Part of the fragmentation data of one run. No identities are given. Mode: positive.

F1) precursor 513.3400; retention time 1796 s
       m/z     height
   232.068          9
   252.782          8
   259.198          8
   333.292         15
   344.151          9
   354.167          8
   367.183         10
   369.093          8
   377.340         12
   384.948          8
   386.218         11
   393.095         10
   400.156          7
   412.462          9
   428.194          7
   435.091         12
   441.462         15
   445.063         39
   452.221         29
   453.155         15
   454.194         23
   455.440         33
   467.081         42
   469.174         36
   470.306         23
   471.383         16
   476.672         10
   477.291         13
   478.388         11
   481.301         26
   485.014         14
   493.727         10
   494.494         13
   495.257        100
   496.208         41
   497.352          8

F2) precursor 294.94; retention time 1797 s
       m/z     height
   149.021          3
   168.012          4
   176.157          2
   178.045          4
   205.092          6
   206.119          3
   207.059          4
   208.077          3
   210.133          3
   210.981          3
   212.042          3
   220.236          6
   221.144          6
   224.170          3
   226.832        100
   234.033         10
   235.101          5
   236.178          8
   248.200          6
   249.063          6
   250.081          7
   251.143          9
   252.201          8
   253.015         10
   254.062         10
   262.205          3
   262.961          3
   264.249          5
   266.132         10
   267.171         12
   274.153          3
   276.137         47
   277.088         35
   278.088         14
   279.171          3
   280.163          5

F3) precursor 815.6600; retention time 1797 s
       m/z     height
   299.256          4
   319.398          4
   376.809          5
   377.325          7
   384.982          5
   408.172          4
   435.027          8
   443.078          8
   457.185          7
   489.102          4
   519.114          5
   521.967          6
   559.646          4
   584.444          4
   625.467          9
   630.422          4
   637.149          5
   639.061          4
   655.164         11
   671.637          9
   684.062          3
   687.470          4
   720.964          8
   725.314         12
   727.561          5
   735.078          4
   755.241          5
   757.531        100
   769.091          4
   771.745         14
   773.629         23
   779.275          7
   785.245          8
   797.275         17
   798.262         11
   799.691         18

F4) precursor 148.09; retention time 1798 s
       m/z     height
    65.988         14
    98.004          3
   104.013          2
   106.892        100
   108.136          2
   120.003          3
   120.903          9
   124.952          3
   129.845          2
   131.043          2
   133.031          3
   139.142          2

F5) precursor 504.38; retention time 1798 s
       m/z     height
   208.185          9
   249.010         11
   270.163          9
   316.980         15
   321.228         12
   344.352         10
   345.114         39
   351.166          8
   358.952         14
   363.049         14
   367.210          8
   368.078         10
   377.021         12
   378.245          8
   389.094         11
   406.734         11
   419.167         24
   424.080         12
   428.389         10
   431.697         13
   432.241         22
   433.335         15
   436.084         24
   440.150         10
   444.888         19
   446.343         22
   458.018         21
   459.131         14
   460.195         56
   461.316         34
   469.293         24
   474.011          9
   477.097         19
   486.219        100
   487.122         46
   488.260         72

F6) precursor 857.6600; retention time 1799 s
       m/z     height
   309.344         16
   386.112         12
   435.508         13
   477.225         36
   484.146         28
   493.393         17
   513.589         23
   514.345         35
   517.199         24
   519.403         14
   545.204         19
   549.730         35
   584.834         12
   592.316         21
   606.836         18
   697.369         21
   713.961         32
   720.889         51
   725.786         15
   731.770         34
   732.862         17
   741.151         25
   741.933         26
   757.652         34
   763.282         15
   766.521         17
   773.012         18
   788.720         42
   789.405         21
   811.721         31
   815.606        100
   819.176         33
   821.217         79
   821.975         77
   837.326         35
   839.180         42

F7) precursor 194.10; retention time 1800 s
       m/z     height
    57.901          6
    70.046          5
    83.907          8
    93.118          4
   106.967          7
   108.116          6
   109.069          5
   110.043         20
   111.959         10
   117.110          4
   121.142          7
   124.117         22
   124.936         14
   125.951         10
   134.103         10
   135.003         46
   136.029         17
   137.100         18
   138.094         21
   148.075          7
   149.124          7
   150.057         28
   151.057         13
   152.069         83
   152.976         49
   154.104          6
   158.978          5
   163.087         12
   164.074          9
   166.076         59
   167.131          6
   173.056          4
   175.053          5
   176.062        100
   176.993         83
   179.195          7

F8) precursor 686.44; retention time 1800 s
       m/z     height
   206.031         23
   276.291         45
   306.923         25
   331.178         23
   332.926         24
   379.333         35
   392.099         25
   408.295         23
   411.325         29
   427.469         31
   430.218         34
   439.092         28
   504.812         27
   508.397         24
   511.405         46
   524.247         43
   555.540         34
   558.351         39
   569.506         31
   589.071         39
   599.415         30
   601.191         53
   607.127         23
   614.312         31
   618.045         36
   629.550         30
   639.613         53
   640.251         63
   641.578         46
   642.380         29
   643.563         27
   650.098         29
   659.086         58
   667.654         47
   668.355        100
   669.012         36

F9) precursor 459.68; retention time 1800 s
       m/z     height
   216.991          8
   261.760          8
   285.711         10
   306.068         10
   323.957          9
   331.326          7
   333.019         13
   344.178          9
   349.075          9
   352.176          8
   359.282          8
   362.209          7
   374.681         16
   385.030          7
   386.815          8
   390.473          7
   391.148         40
   392.288         17
   396.272          8
   397.312         11
   398.059         14
   399.070         23
   400.121         17
   401.254         10
   406.434          7
   413.159         27
   413.996          7
   415.172         13
   416.097         24
   417.077         15
   427.012          7
   431.333         20
   432.048          7
   441.123         71
   442.262        100
   443.234         16

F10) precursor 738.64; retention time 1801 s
       m/z     height
   287.183         24
   293.107         23
   343.048         24
   347.236         49
   369.170         30
   404.120         34
   418.248         28
   430.159         34
   449.346         28
   478.236         26
   522.232         25
   527.190         42
   578.635         22
   585.064         32
   585.861         32
   602.026         35
   602.920         39
   619.687         22
   621.402         29
   641.220         27
   643.454         49
   660.306         27
   675.576         24
   678.941         26
   680.222         28
   681.170         69
   683.491         28
   691.986         62
   695.345         40
   698.129         26
   708.404         38
   709.296         29
   711.421        100
   719.811         32
   720.377         80
   721.020         35

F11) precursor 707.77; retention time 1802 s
       m/z     height
   316.102         57
   345.312         34
   347.288         55
   364.213         39
   372.321         37
   387.416         35
   388.354         34
   395.267         41
   404.145         55
   423.363         35
   426.432         38
   435.795         50
   439.195         48
   448.168         39
   451.312         45
   472.272         59
   475.919         36
   493.394         48
   531.287         36
   532.643         34
   539.276         42
   570.487         57
   584.214         35
   587.639         45
   603.023         57
   625.387         39
   635.400         39
   638.723         38
   661.182         37
   661.787        100
   663.505         50
   679.417         33
   687.568         45
   689.101         75
   689.743         44
   690.335         84

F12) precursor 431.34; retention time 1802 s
       m/z     height
   198.861          2
   213.036          2
   216.857          2
   226.908         13
   249.155          3
   255.019          3
   294.861         15
   299.320          2
   304.929          2
   332.998          3
   334.413          4
   335.166          2
   343.089          3
   346.187          4
   347.081          2
   348.281          2
   362.145          4
   362.770         80
   367.902          4
   369.361          4
   370.140          7
   371.272          5
   372.242          8
   372.959         12
   385.222          6
   386.266          6
   387.086         15
   388.168          7
   389.197          8
   395.107          9
   400.292          3
   402.929          4
   403.468          4
   412.404          5
   413.259        100
   414.136         13

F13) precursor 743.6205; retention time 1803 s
       m/z     height
   305.069         13
   319.334         25
   367.086         13
   373.201         12
   389.248         42
   391.333         15
   398.236         16
   410.387         15
   413.283         25
   420.215         18
   425.245         12
   435.153         14
   449.014         16
   458.297         14
   471.556         10
   481.246         27
   491.248         12
   525.413         24
   536.136         33
   540.451         20
   553.370         29
   557.038         14
   561.981         23
   563.354         15
   572.079         20
   635.520         19
   654.158         32
   659.398         15
   675.146         16
   681.316         11
   683.278         17
   685.464         21
   699.524         40
   724.894         15
   725.529        100
   726.196         14

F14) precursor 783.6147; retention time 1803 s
       m/z     height
   331.145         17
   339.405         18
   382.987         22
   415.151         20
   453.199         24
   457.186         26
   472.049         19
   473.322         31
   527.407         45
   547.236         17
   551.307         37
   552.608         47
   568.029         14
   579.560         13
   639.625         32
   655.042         41
   655.614         65
   665.505         19
   666.192         35
   668.565         24
   675.570         21
   677.305         16
   714.824         39
   715.553         50
   723.117         21
   730.420         17
   737.097         70
   737.864         33
   738.392         15
   739.291         26
   739.853         15
   741.591         21
   747.446         42
   755.467         45
   765.340         61
   765.891        100

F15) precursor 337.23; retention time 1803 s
       m/z     height
   161.987          6
   215.272          6
   216.944         10
   234.188          8
   239.239          7
   243.145          6
   247.290          5
   249.127          6
   250.235          7
   251.169          9
   252.151          9
   253.243         10
   255.174          9
   273.110         10
   274.169          8
   277.258         18
   278.097         11
   278.991         12
   280.226         11
   281.314          6
   291.075         16
   292.086         11
   293.119         23
   294.246         12
   295.116         21
   295.997         17
   301.251         13
   305.168          7
   307.866          6
   309.300         20
   310.091         23
   318.679         11
   319.277        100
   320.110         50
   321.297         17
   322.263         14

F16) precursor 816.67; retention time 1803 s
       m/z     height
   294.979         15
   329.988          8
   360.156         19
   372.383         17
   373.057         15
   398.470         10
   425.057          8
   426.811         10
   434.174         16
   452.174         12
   461.302          9
   496.140         10
   519.022         11
   582.220          9
   596.327          9
   648.152          9
   688.099         15
   693.451         19
   701.955          8
   726.537          8
   748.108         13
   748.618         29
   751.565          8
   758.498        100
   770.139         29
   771.077         15
   772.538         26
   773.944         28
   774.548         34
   776.340         25
   779.749          8
   780.259          8
   786.440         11
   787.995          9
   798.662         30
   801.813          9

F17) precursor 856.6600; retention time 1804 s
       m/z     height
   370.337         46
   380.040         39
   420.070         30
   423.229         27
   439.271         32
   442.147         28
   508.389         55
   528.318         33
   549.124         21
   563.986         42
   566.450         32
   569.812         44
   576.284         38
   599.639         33
   600.474         33
   603.744         31
   626.602         57
   643.194         62
   648.078         48
   670.141         39
   672.654         19
   710.675         19
   716.370         51
   720.402         99
   728.315         30
   765.366         24
   771.428         26
   787.496         77
   788.558         34
   792.574         27
   800.899         44
   809.978         27
   813.340         20
   824.532         53
   828.922         19
   838.596        100

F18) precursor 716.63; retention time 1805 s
       m/z     height
   218.138         25
   271.043         56
   294.229         31
   308.673         38
   333.269         27
   336.223         36
   358.141         22
   384.174         26
   410.788         22
   426.207         28
   430.398         25
   439.052         27
   440.107         33
   441.392         37
   445.271         24
   482.007         27
   520.011         44
   530.132         29
   537.849         30
   564.335         28
   580.148         36
   580.747         26
   609.583         30
   621.027         52
   642.210         67
   648.606         63
   649.213         76
   655.340         37
   656.218         24
   669.818         34
   670.450        100
   671.947         27
   672.467         73
   673.652         22
   681.281         64
   698.313         59

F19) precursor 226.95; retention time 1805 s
       m/z     height
   152.133          1
   156.012          1
   158.880        100
   166.051          3
   170.097          1
   181.935          2
   184.078          4
   185.155          2
   186.072          2
   194.037          1
   196.056          1
   197.048          2
   198.008          4
   199.073          4
   199.982          1
   208.108         10
   209.073          8
   210.179          4
   211.203          1
   212.119          1

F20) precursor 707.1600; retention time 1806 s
       m/z     height
   331.403         17
   337.296         27
   371.418         20
   387.197         18
   417.006         17
   419.375         31
   439.416         24
   477.390         17
   480.380         18
   494.816         26
   505.236         25
   526.652         18
   535.351         42
   561.479         17
   579.205         24
   587.310        100
   592.450         30
   619.329         32
   621.838         26
   633.647         19
   637.283         29
   638.807         41
   640.637         21
   644.525         40
   648.547         37
   660.957         60
   661.487         24
   661.998         24
   664.073         42
   670.276         26
   671.156         20
   688.347         97
   689.227         70
   689.758         47
   693.407         53
   697.438         28

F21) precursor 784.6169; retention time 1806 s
       m/z     height
   312.147         18
   356.009         24
   375.161         26
   405.827         15
   410.501         11
   423.266         13
   440.409         15
   483.302         36
   487.653         18
   548.413         23
   550.716         18
   552.640         17
   562.991         23
   620.320         11
   648.043         27
   656.528         27
   657.346         13
   664.592         39
   666.660         73
   668.352         20
   676.828         18
   686.174         18
   702.138         15
   704.228         21
   710.008         19
   712.088         17
   715.830         34
   716.550         21
   720.493         18
   726.485         18
   738.203         11
   740.980         68
   742.575         14
   747.976         26
   766.410        100
   767.153         12

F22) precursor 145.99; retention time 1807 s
       m/z     height
    74.021         10
    86.044         30
   101.994         14
   102.892         13
   113.038          5
   119.014         21
   122.866          5
   127.998        100
   129.043         23
   131.154         15
   132.174         10
   138.118         11

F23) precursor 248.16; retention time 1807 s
       m/z     height
    97.071          4
   122.907          4
   124.025          5
   134.103          5
   135.925          3
   138.071          3
   161.180          4
   164.067          8
   166.180          3
   174.137          7
   175.094          9
   178.187          9
   180.019          3
   188.130         11
   189.017         32
   190.045         20
   191.185          6
   192.082          9
   202.043         28
   203.066         12
   204.166         19
   205.124         24
   206.208         33
   207.183         12
   212.205          3
   215.068          5
   216.121          8
   216.972          6
   218.101          5
   220.052         35
   221.068          4
   227.196          4
   229.246         10
   230.101        100
   231.079         26
   233.064          6

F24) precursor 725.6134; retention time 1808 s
       m/z     height
   219.113          6
   225.067          6
   245.054          8
   287.082          6
   295.055          5
   334.994          6
   371.289          8
   392.174          7
   395.061          7
   431.010        100
   433.344          5
   445.387         20
   447.172          5
   448.990         29
   460.958          5
   472.001          6
   473.278         20
   474.227          7
   489.295          6
   503.395          5
   507.497          5
   521.077          6
   522.218          6
   535.346          4
   555.130          5
   588.885          6
   616.501          8
   649.209          7
   657.156          9
   667.349         11
   679.223          5
   681.249         16
   683.239         17
   690.308          8
   706.935         32
   707.812         10

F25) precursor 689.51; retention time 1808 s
       m/z     height
   323.135         19
   337.120         20
   339.232         19
   376.727         16
   385.292         43
   393.271         36
   422.086         16
   433.257         19
   486.253         16
   558.988         20
   561.643         24
   565.598         19
   567.327         16
   584.557         16
   585.275         42
   587.535         21
   592.360         28
   610.091         17
   620.989        100
   621.688         22
   627.344         33
   628.358         30
   630.540         39
   631.243         19
   635.313         21
   643.209         16
   644.028         23
   646.456         32
   647.015         18
   651.998         23
   652.760         22
   659.094         25
   661.709         18
   671.054         50
   671.560         76
   672.222         24

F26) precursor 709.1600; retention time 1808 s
       m/z     height
   269.316         23
   303.226         14
   346.239         17
   374.165         26
   391.398         18
   411.071         13
   455.025         18
   462.234         12
   466.266         13
   467.403         20
   506.481         14
   537.440         17
   545.987         20
   549.281         20
   563.094         14
   567.333         12
   581.580         13
   588.370         17
   592.400         12
   604.227         18
   610.346         14
   621.451         14
   629.277         17
   635.466         30
   640.986         12
   661.163         13
   662.718         49
   663.324        100
   664.375         38
   665.764         17
   673.283         44
   678.595         23
   680.451         16
   690.358         36
   691.305         59
   692.460         21

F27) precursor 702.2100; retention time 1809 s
       m/z     height
   261.167         17
   280.972         17
   335.157         24
   340.985         21
   353.171         22
   355.215         29
   358.226         20
   370.894         44
   377.083         22
   405.661         21
   420.037         22
   421.413         22
   428.997        100
   431.178         25
   444.789         73
   483.133         18
   530.155         23
   574.299         26
   575.451         36
   599.363         25
   600.021         22
   617.839         18
   627.196         32
   628.461         21
   639.678         19
   655.532         50
   656.518         55
   658.877         35
   664.737         38
   666.232         39
   666.836         31
   673.283         26
   683.332         68
   684.539         76
   685.231         52
   687.556         42

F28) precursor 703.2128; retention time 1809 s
       m/z     height
   268.116         11
   281.127         14
   297.741         11
   342.186         14
   348.406         10
   355.257         15
   366.160          8
   397.236          8
   422.994          8
   428.997         14
   430.740         38
   462.879         11
   468.310         19
   481.543         10
   496.218          8
   498.988          9
   500.294          9
   514.226          9
   558.210          9
   566.696        100
   585.888         16
   587.621          8
   617.592         10
   633.710          8
   634.632         57
   643.290          9
   646.239          9
   651.961         20
   656.856         49
   658.560          8
   659.470         20
   661.519          8
   664.582          8
   667.206         24
   667.817         28
   685.148         39

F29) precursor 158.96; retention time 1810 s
       m/z     height
    64.884          7
    73.950          6
    81.040          4
    84.976         12
    86.107          5
    95.916          9
    97.004          9
    98.056         91
    98.959         80
    99.931         52
   101.959         74
   103.049          5
   111.953          6
   114.012         18
   115.130          4
   115.995         21
   116.995         30
   117.937         81
   126.085         20
   128.100         12
   130.051         15
   130.916         22
   137.120          7
   139.887        100
   141.004         54
   141.985         28
   144.027         23

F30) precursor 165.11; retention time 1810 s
       m/z     height
    58.964          5
    82.948         22
    95.038          2
    96.053          2
   119.927          2
   120.950          6
   122.067         11
   122.989         15
   123.960         94
   136.068          2
   137.022         12
   138.023          8
   146.985         13
   147.949        100
   155.881          3

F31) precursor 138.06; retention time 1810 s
       m/z     height
    55.904         21
    59.945         17
    68.995         15
    92.960         11
    96.050        100
    97.964          6
   109.054          5
   110.001         98
   111.069         61
   116.968         12
   120.051         17
   120.970         96
   122.963          4

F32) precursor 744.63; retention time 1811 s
       m/z     height
   330.201         15
   349.947         18
   395.933         43
   412.202         33
   419.365         12
   436.166         12
   487.440         36
   498.421         18
   509.310         16
   513.547         20
   542.883         18
   550.007         23
   572.550         25
   578.112         14
   586.113         15
   618.956         13
   622.076         19
   660.168         13
   665.589         16
   675.911         15
   676.661         60
   681.323         15
   683.222         41
   686.440         15
   696.663         17
   698.077         34
   698.687         37
   699.570         13
   700.517         29
   701.368         15
   703.560         17
   714.384         28
   716.398         31
   716.989         12
   726.365        100
   727.279         25

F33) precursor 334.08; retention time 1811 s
       m/z     height
   159.881          6
   163.982          8
   175.127          6
   178.162          6
   182.064          6
   234.286          9
   235.182          9
   248.190          9
   261.198          6
   263.226          6
   271.201         12
   272.102         16
   273.204          9
   274.081         18
   275.038         12
   276.159         12
   278.201          8
   287.119         13
   288.088         21
   289.238         23
   290.210         25
   291.116         15
   292.145         11
   292.962          9
   298.253          8
   302.245         15
   303.150          6
   304.243          6
   305.177         17
   306.109         26
   307.183          9
   315.092         54
   316.121        100
   317.095         13
   318.388          7
   325.720          7

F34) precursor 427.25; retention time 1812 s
       m/z     height
   132.993          9
   159.029         10
   167.165         11
   228.034         11
   258.803         13
   301.123         88
   308.945          9
   315.267         51
   328.150          8
   340.214          8
   345.139         11
   357.188         12
   359.200         32
   366.309         16
   367.440          9
   368.104         13
   369.243         18
   381.088         37
   382.115         24
   383.192         50
   384.107         29
   385.031         42
   385.893         17
   386.423         12
   389.328         13
   391.095          8
   395.070          8
   398.195          9
   399.098         17
   400.193         20
   402.966         16
   404.104         16
   405.786          8
   408.414         20
   409.191        100
   410.245         54

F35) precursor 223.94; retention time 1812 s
       m/z     height
   108.920          7
   109.978          5
   124.045          4
   134.940          8
   136.111          6
   136.990         10
   138.018          5
   139.152          4
   150.106          9
   152.087          6
   153.068          8
   154.141          4
   163.054          9
   164.010         23
   164.990         32
   166.038         11
   167.125          8
   168.069          6
   177.054         13
   177.965         18
   179.072         15
   180.177         23
   181.108         31
   182.049         18
   182.833         49
   191.132          4
   192.156          6
   193.194          7
   194.182          8
   195.143         13
   196.035         18
   200.986          7
   205.068        100
   206.016         75
   207.101         30
   209.080          6

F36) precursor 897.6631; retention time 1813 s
       m/z     height
   375.209          7
   452.867         10
   474.168          9
   515.187         33
   520.212         10
   553.958         13
   556.383         11
   573.704          8
   577.396         41
   590.763         17
   613.315         29
   614.027          9
   618.561         27
   624.905         16
   626.778          8
   641.378         26
   658.228         37
   728.973          7
   736.704         13
   748.038         14
   752.988         14
   760.002         28
   762.202         18
   762.752         29
   772.499         11
   780.363         44
   782.286        100
   785.091         21
   806.459          8
   816.963          9
   830.324         51
   838.837         28
   851.785         71
   853.455         49
   862.239         33
   880.548         18

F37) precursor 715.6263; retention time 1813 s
       m/z     height
   242.107         21
   325.038         55
   333.989         20
   356.236         67
   363.146         28
   367.199         27
   378.812         20
   407.079         45
   417.188         20
   421.281         19
   443.332         27
   445.349         19
   447.279         20
   449.099         23
   502.840         23
   507.426         19
   516.144         21
   523.331         24
   545.251         19
   569.486         31
   573.311         76
   587.596         82
   595.867         29
   597.164         23
   633.349         22
   634.532         18
   646.815         84
   657.474         33
   658.236         93
   668.790         27
   669.456         50
   671.255        100
   671.833         33
   697.469         24
   698.442         44
   700.328         21

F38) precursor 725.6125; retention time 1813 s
       m/z     height
   246.947         15
   326.082         10
   377.258         10
   386.441         13
   404.415         14
   418.333         17
   422.285         14
   425.172         14
   429.323         16
   430.205         22
   431.213         70
   431.958        100
   435.406         14
   439.021         11
   445.268         12
   447.915         10
   450.147         17
   462.224         15
   474.223         12
   505.463         14
   515.374         17
   539.129          9
   545.297         11
   573.824         12
   591.263         14
   608.380         11
   624.215         11
   629.147         12
   646.116         15
   658.429         13
   668.756         10
   679.986         12
   687.559         10
   696.231         15
   709.147         12
   709.655          9

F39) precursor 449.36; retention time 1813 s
       m/z     height
   209.071          9
   265.286          8
   322.162         21
   329.124         12
   332.996         12
   361.227         12
   372.300         13
   375.308         14
   380.945        100
   382.177         11
   387.197         14
   388.194         19
   389.150         32
   390.140         19
   391.276          9
   392.242          9
   393.035          8
   402.426          9
   403.089         47
   403.859         21
   404.364         10
   405.190         59
   406.070         31
   407.275         12
   413.286         33
   414.366          9
   417.256         17
   418.294         16
   419.258          8
   420.346         14
   421.028         21
   422.463         23
   431.046         96
   432.292         77
   434.096         11
   439.444         10

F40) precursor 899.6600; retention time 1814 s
       m/z     height
   311.368         17
   389.474         20
   430.860         29
   449.125         25
   466.230         12
   516.449         17
   555.850         17
   557.400         22
   587.577         20
   601.828         13
   621.812         17
   641.876         27
   642.593         35
   647.253         15
   665.629         19
   684.667         21
   694.787         11
   695.652         24
   745.686         18
   762.662         11
   773.476         63
   782.908         16
   784.224         20
   790.521         14
   800.928         19
   814.285         16
   824.992         11
   830.900         72
   837.966         27
   853.212         38
   855.533         15
   857.648         12
   871.414         31
   875.749         15
   881.314        100
   886.642         13

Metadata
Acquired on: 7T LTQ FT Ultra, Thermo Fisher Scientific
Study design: Dissolved organic matter in reef seawater was profiled to test how sponge metabolism changes its composition. Seawater entering (inhalant) and exiting (exhalent) two Caribbean sponge species was compared with off reef seawater.
Run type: pooled QC
Method: reverse phase LC, positive ESI, FT-ICR
Title: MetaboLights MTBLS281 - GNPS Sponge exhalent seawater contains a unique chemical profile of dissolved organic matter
